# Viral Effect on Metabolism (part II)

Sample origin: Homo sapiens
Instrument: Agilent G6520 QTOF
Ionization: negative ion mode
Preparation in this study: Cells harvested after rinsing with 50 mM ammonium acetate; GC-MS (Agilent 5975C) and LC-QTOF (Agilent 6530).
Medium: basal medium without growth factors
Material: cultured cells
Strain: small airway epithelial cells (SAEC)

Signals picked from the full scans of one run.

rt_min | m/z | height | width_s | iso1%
2.98 | 679.319 | 7.1e3 | 8 | 34
3.00 | 807.420 | 1.4e4 | 8 | 45
3.00 | 480.305 | 8.7e3 | 13 | -
3.00 | 502.292 | 7.0e3 | 11 | 30
3.00 | 820.408 | 6.2e3 | 12 | -
3.00 | 1089.632 | 5.6e3 | 16 | 62
3.00 | 778.398 | 5.3e3 | 13 | 46
3.01 | 478.292 | 2.6e4 | 13 | -
3.01 | 436.282 | 2.4e4 | 12 | 26
3.03 | 441.251 | 7.1e3 | 10 | 23
3.03 | 423.109 | 4.7e3 | 66 | -
3.05 | 293.179 | 8.0e4 | 8 | 16
3.05 | 635.294 | 1.6e4 | 9 | 32
3.05 | 397.226 | 1.5e4 | 10 | 24
3.05 | 452.276 | 4.9e3 | 14 | -
3.06 | 353.200 | 2.9e4 | 9 | 20
3.06 | 299.132 | 2.0e4 | 8 | 20
3.06 | 248.973 | 1.9e4 | 59 | -
3.06 | 280.983 | 4.4e3 | 48 | -
3.06 | 695.316 | 4.3e3 | 10 | 43
3.08 | 309.174 | 4.7e4 | 9 | 17
3.08 | 651.289 | 8.6e3 | 9 | 36
3.11 | 479.288 | 1.5e4 | 14 | -
3.11 | 450.261 | 9.6e3 | 14 | 23
3.11 | 279.163 | 7.3e3 | 8 | 17
3.15 | 339.199 | 9.7e3 | 10 | 25
3.16 | 265.148 | 8.2e4 | 9 | 15
3.16 | 230.987 | 4.8e3 | 41 | -
3.18 | 607.263 | 1.8e4 | 9 | 29
3.18 | 393.372 | 6.0e3 | 10 | 31
3.20 | 367.357 | 8.9e3 | 11 | 32
3.20 | 400.201 | 4.6e3 | 9 | -
3.20 | 399.093 | 4.2e3 | 5 | -
3.21 | 325.183 | 2.2e4 | 10 | 23
3.21 | 303.200 | 1.2e4 | 11 | 21
3.25 | 404.104 | 1.3e4 | 38 | -
3.26 | 365.341 | 9.4e3 | 10 | 27
3.30 | 311.168 | 1.6e4 | 11 | 21
3.31 | 339.325 | 4.5e3 | 10 | 24
3.35 | 367.105 | 1.4e4 | 22 | 16
3.36 | 275.168 | 8.8e3 | 12 | 21
3.38 | 297.151 | 7.1e3 | 11 | 19
3.38 | 399.102 | 6.3e3 | 17 | -
3.38 | 337.310 | 4.7e3 | 12 | -
3.40 | 130.992 | 4.2e3 | 50 | -
3.41 | 355.285 | 5.6e3 | 11 | -
3.43 | 223.100 | 6.1e3 | 10 | -
3.43 | 311.295 | 5.0e3 | 11 | 28
3.45 | 311.293 | 5.1e3 | 9 | 27
3.45 | 247.049 | 4.5e3 | 54 | -
3.46 | 130.087 | 2.0e5 | 46 | 7
3.48 | 913.579 | 4.5e3 | 14 | 50
3.48 | 915.595 | 4.5e3 | 14 | 42
3.48 | 329.266 | 4.2e3 | 8 | 32
3.50 | 134.047 | 3.0e5 | 31 | 7
3.50 | 209.084 | 2.7e4 | 11 | -
3.50 | 309.279 | 9.6e3 | 11 | 21
3.50 | 344.140 | 4.5e3 | 7 | -
3.51 | 887.565 | 1.8e5 | 15 | 48
3.53 | 885.549 | 8.5e4 | 15 | 52
3.53 | 873.579 | 7.9e3 | 16 | 47
3.53 | 871.566 | 5.9e3 | 16 | 51
3.55 | 883.532 | 1.4e4 | 15 | 53
3.55 | 307.263 | 9.6e3 | 12 | 23
3.56 | 305.248 | 1.2e4 | 13 | -
3.60 | 283.264 | 4.3e5 | 13 | 18
3.61 | 859.533 | 9.3e4 | 15 | 50
3.61 | 845.552 | 1.1e4 | 17 | 51
3.61 | 328.229 | 9.1e3 | 16 | -
3.65 | 861.549 | 2.0e5 | 15 | 49
3.65 | 857.517 | 1.7e4 | 15 | 49
3.65 | 847.563 | 1.1e4 | 16 | 45
3.68 | 281.248 | 1.4e5 | 13 | 20
3.68 | 386.272 | 6.8e3 | 14 | 27
3.70 | 835.533 | 1.8e5 | 15 | 44
3.70 | 821.549 | 1.3e4 | 16 | 46
3.70 | 819.535 | 9.0e3 | 15 | 51
3.71 | 833.518 | 1.7e5 | 14 | 45
3.71 | 279.232 | 1.7e4 | 14 | 24
3.71 | 269.247 | 1.0e4 | 15 | 21
3.73 | 831.502 | 1.9e4 | 14 | 49
3.73 | 271.227 | 8.3e3 | 15 | 20
3.75 | 198.075 | 7.2e3 | 73 | 12
3.76 | 807.502 | 9.1e4 | 13 | 43
3.76 | 296.134 | 8.2e4 | 27 | -
3.76 | 215.033 | 1.8e4 | 66 | -
3.76 | 793.521 | 1.0e4 | 13 | 41
3.76 | 310.146 | 9.1e3 | 45 | -
3.76 | 795.532 | 4.2e3 | 14 | 45
3.78 | 384.257 | 5.8e3 | 14 | 33
3.80 | 255.233 | 4.3e5 | 13 | 17
3.80 | 982.992 | 1.3e5 | 4 | 21
3.80 | 1033.988 | 3.2e4 | 4 | 21
3.80 | 805.486 | 2.2e4 | 14 | 49
3.80 | 996.011 | 2.2e4 | 4 | 24
3.80 | 955.972 | 1.9e4 | 4 | 23
3.80 | 1176.234 | 1.8e4 | 4 | 37
3.80 | 1040.037 | 1.3e4 | 4 | 26
3.81 | 179.056 | 5.5e4 | 39 | 8
3.81 | 89.025 | 1.4e4 | 39 | -
3.81 | 367.105 | 1.4e4 | 19 | 16
3.81 | 297.139 | 1.2e4 | 31 | -
3.81 | 399.110 | 8.4e3 | 18 | 22
3.81 | 113.024 | 7.3e3 | 96 | -
3.81 | 269.148 | 5.1e3 | 40 | 19
3.81 | 481.317 | 3.9e3 | 14 | -
3.83 | 297.243 | 1.1e4 | 23 | 26
3.85 | 358.241 | 1.6e4 | 14 | 27
3.85 | 779.470 | 8.6e3 | 14 | 44
3.85 | 535.302 | 7.4e3 | 16 | 34
3.85 | 217.030 | 6.6e3 | 64 | -
3.85 | 161.045 | 5.9e3 | 34 | -
3.86 | 529.157 | 8.4e3 | 24 | 23
3.88 | 253.217 | 4.9e4 | 13 | 19
3.88 | 472.200 | 1.4e4 | 53 | -
3.88 | 533.287 | 4.8e3 | 17 | 39
3.90 | 241.217 | 1.8e4 | 15 | 18
3.93 | 509.287 | 4.1e4 | 17 | 27
4.03 | 227.201 | 3.5e4 | 16 | 17
4.05 | 507.272 | 7.0e3 | 19 | -
4.05 | 247.044 | 6.1e3 | 62 | -
4.06 | 483.270 | 4.0e3 | 19 | -
4.08 | 269.215 | 6.5e3 | 17 | -
4.13 | 481.255 | 6.6e3 | 21 | 36
4.13 | 225.186 | 4.0e3 | 18 | -
4.18 | 343.153 | 9.4e3 | 42 | -
4.18 | 209.070 | 4.5e3 | 56 | -
4.21 | 336.250 | 7.9e3 | 50 | -
4.21 | 299.258 | 7.7e3 | 20 | 23
4.23 | 328.142 | 4.2e4 | 52 | -
4.23 | 343.114 | 1.5e4 | 41 | -
4.23 | 213.185 | 4.0e3 | 20 | -
4.25 | 175.043 | 1.2e5 | 127 | 12
4.25 | 256.135 | 5.4e3 | 57 | -
4.26 | 116.071 | 2.1e6 | 61 | 6
4.30 | 329.145 | 8.4e3 | 55 | -
4.30 | 156.064 | 7.8e3 | 69 | -
4.31 | 255.132 | 3.6e4 | 58 | -
4.31 | 199.170 | 1.0e4 | 19 | -
4.35 | 597.247 | 8.0e3 | 51 | -
4.35 | 496.143 | 6.1e3 | 62 | 24
4.35 | 234.042 | 4.0e3 | 54 | -
4.36 | 458.187 | 3.2e5 | 47 | 19
4.36 | 244.138 | 5.6e3 | 19 | -
4.38 | 271.105 | 1.3e4 | 59 | -
4.38 | 193.054 | 1.1e4 | 124 | -
4.38 | 299.201 | 4.6e3 | 15 | -
4.40 | 377.085 | 2.0e5 | 54 | 14
4.43 | 480.168 | 2.2e4 | 63 | 22
4.43 | 472.181 | 5.7e3 | 26 | -
4.45 | 373.174 | 4.8e3 | 57 | -
4.53 | 822.285 | 8.8e3 | 42 | -
4.56 | 207.069 | 7.9e4 | 134 | 14
4.56 | 177.042 | 6.4e3 | 125 | 11
4.60 | 399.071 | 4.0e3 | 21 | -
4.63 | 239.078 | 4.4e3 | 21 | -
4.68 | 683.225 | 1.6e5 | 38 | 27
4.68 | 705.207 | 2.5e4 | 32 | 31
4.68 | 721.181 | 7.8e3 | 33 | -
4.70 | 208.082 | 1.1e4 | 6 | -
4.71 | 179.066 | 3.2e4 | 6 | -
4.71 | 363.102 | 3.0e4 | 6 | -
4.71 | 456.181 | 1.2e4 | 5 | -
4.71 | 193.064 | 9.8e3 | 6 | -
4.71 | 253.134 | 7.2e3 | 6 | -
4.71 | 316.126 | 4.2e3 | 6 | -
4.73 | 401.140 | 5.5e4 | 5 | -
4.73 | 380.095 | 8.7e3 | 5 | -
4.73 | 283.274 | 7.1e3 | 6 | 17
4.73 | 172.968 | 6.3e3 | 6 | -
4.73 | 423.120 | 4.6e3 | 4 | -
4.73 | 741.183 | 4.0e3 | 33 | 35
4.75 | 164.081 | 4.5e4 | 6 | -
4.75 | 343.125 | 2.1e4 | 6 | -
4.75 | 285.111 | 1.5e4 | 6 | -
4.75 | 506.195 | 1.2e4 | 5 | -
4.75 | 239.088 | 5.3e3 | 6 | -
4.75 | 247.057 | 4.7e3 | 6 | -
4.75 | 209.080 | 3.9e3 | 6 | -
4.76 | 248.984 | 1.1e4 | 6 | -
4.76 | 253.085 | 4.0e3 | 6 | -
4.80 | 325.184 | 4.6e3 | 4 | -
4.81 | 363.090 | 2.5e4 | 12 | 15
4.81 | 1151.705 | 1.4e4 | 33 | 65
4.81 | 490.159 | 1.2e4 | 9 | -
4.83 | 545.197 | 2.9e4 | 12 | 27
4.83 | 378.088 | 1.8e4 | 14 | -
4.83 | 380.084 | 7.0e3 | 14 | -
4.85 | 404.103 | 4.7e4 | 11 | 16
4.85 | 247.048 | 4.8e3 | 6 | -
4.86 | 423.107 | 4.1e3 | 13 | -
4.88 | 157.123 | 3.3e4 | 18 | -
4.88 | 148.044 | 2.1e4 | 35 | 9
4.90 | 114.056 | 4.3e4 | 23 | -
4.91 | 567.179 | 5.1e3 | 14 | -
4.93 | 285.100 | 1.4e4 | 228 | 17
4.98 | 207.069 | 6.7e4 | 205 | -
5.01 | 176.045 | 1.5e4 | 186 | -
5.01 | 138.019 | 6.1e3 | 14 | -
5.03 | 241.039 | 4.2e3 | 26 | -
